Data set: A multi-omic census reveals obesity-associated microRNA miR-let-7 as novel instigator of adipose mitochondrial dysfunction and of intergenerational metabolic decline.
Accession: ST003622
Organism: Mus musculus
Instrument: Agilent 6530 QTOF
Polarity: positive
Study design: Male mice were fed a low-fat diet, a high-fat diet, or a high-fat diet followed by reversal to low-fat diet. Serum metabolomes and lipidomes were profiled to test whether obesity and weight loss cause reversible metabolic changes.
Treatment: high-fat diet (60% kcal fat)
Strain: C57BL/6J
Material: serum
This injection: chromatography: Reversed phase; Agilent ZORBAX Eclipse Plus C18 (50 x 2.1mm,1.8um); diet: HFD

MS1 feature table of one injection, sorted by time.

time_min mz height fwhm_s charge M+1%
8.20 487.361 7.1e2 3 - -
8.20 311.927 1.2e3 3 - -
8.20 331.204 8.5e2 5 - -
8.20 273.164 8.5e2 4 - -
8.20 413.262 8.2e2 5 - -
8.20 385.287 7.1e2 5 - -
8.21 175.953 2.9e3 3 - -
8.21 328.916 1.5e3 2 - -
8.21 331.092 1.3e3 2 - -
8.21 396.907 9.8e2 2 - -
8.21 619.426 8.4e2 4 - -
8.21 685.423 8.3e2 2 - -
8.21 481.883 7.6e2 2 - -
8.21 566.854 7.5e2 1 - -
8.21 227.124 2.8e3 3 - -
8.21 181.947 2.3e3 2 - -
8.21 498.872 1.2e3 2 - -
8.21 575.408 9.3e2 5 - -
8.21 873.609 8.1e2 4 1 49
8.21 393.290 7.6e2 5 - -
8.22 260.932 3.4e3 2 - -
8.22 332.859 1.5e3 1 - -
8.22 771.479 7.6e2 4 1 49
8.22 173.077 1.4e3 3 - -
8.23 162.906 3.6e3 2 - -
8.23 443.311 3.1e3 12 - -
8.23 233.912 1.7e3 1 - -
8.23 261.128 2.5e3 4 - -
8.23 531.381 1.3e3 4 1 52
8.23 456.307 8.2e2 1 - -
8.24 82.945 3.7e3 2 - -
8.24 399.305 2.1e3 3 - -
8.24 487.354 1.3e3 5 - -
8.24 284.906 8.2e2 2 - -
8.25 379.109 3.6e3 1 - -
8.25 901.417 2.1e3 2 - -
8.25 218.917 2.0e3 2 - -
8.25 118.121 7.1e2 2 - -
8.25 624.844 1.6e3 2 - -
8.25 135.002 1.6e3 2 - -
8.25 352.896 1.6e3 2 - -
8.25 488.867 1.5e3 1 - -
8.25 828.805 1.1e3 2 - -
8.25 583.067 1.1e3 1 - -
8.26 447.096 1.8e3 2 - -
8.26 760.814 1.4e3 2 - -
8.26 479.103 1.2e3 2 - -
8.26 515.085 1.1e3 2 - -
8.26 964.776 1.1e3 2 - -
8.27 1043.797 8.8e2 3 1 61
8.27 990.787 6.8e2 4 - -
8.28 215.125 3.5e3 3 1 12
8.28 650.856 9.8e2 9 - -
8.28 609.278 8.2e2 6 - -
8.28 1042.800 3.6e3 3 - -
8.28 582.864 1.1e3 4 - -
8.29 514.873 1.3e3 2 - -
8.29 355.150 1.3e3 3 - -
8.29 922.793 1.2e3 7 1 38
8.29 64.103 9.2e2 2 - -
8.29 499.908 9.2e2 2 - -
8.29 786.824 8.9e2 6 - -
8.30 697.085 2.4e3 3 1 23
8.30 765.073 1.6e3 3 1 31
8.30 901.043 1.0e3 3 - -
8.30 650.846 1.0e3 5 - -
8.30 1037.023 8.0e2 3 - -
8.30 106.950 7.5e2 10 - -
8.30 561.110 3.5e3 3 1 24
8.30 629.096 2.7e3 3 - -
8.30 446.888 1.4e3 8 - -
8.30 854.808 9.9e2 3 - -
8.30 567.894 9.3e2 3 - -
8.30 373.122 8.9e2 3 - -
8.31 833.062 1.2e3 3 1 37
8.31 969.036 8.7e2 3 1 45
8.31 691.307 7.9e2 2 - -
8.31 907.835 6.8e2 3 - -
8.31 242.926 3.4e3 7 - -
8.31 514.876 1.2e3 5 - -
8.32 582.858 1.0e3 5 - -
8.32 467.170 9.8e2 2 - -
8.32 399.181 2.4e3 2 - -
8.32 378.902 1.3e3 8 - -
8.32 399.301 8.3e2 4 - -
8.32 359.150 7.6e2 4 - -
8.32 499.902 6.9e2 3 - -
8.33 339.157 1.9e3 2 - -
8.33 114.065 1.2e3 3 - -
8.33 149.128 1.5e3 6 - -
8.33 443.205 1.3e3 3 - -
8.34 394.350 8.1e2 4 - -
8.34 310.915 7.9e2 5 - -
8.34 779.090 7.4e2 3 - -
8.34 439.152 3.4e3 2 - -
8.34 507.139 2.3e3 2 1 24
8.34 421.224 1.9e3 3 - -
8.34 273.169 1.5e3 4 - -
8.34 331.209 1.5e3 4 - -
8.34 336.311 1.5e3 2 - -
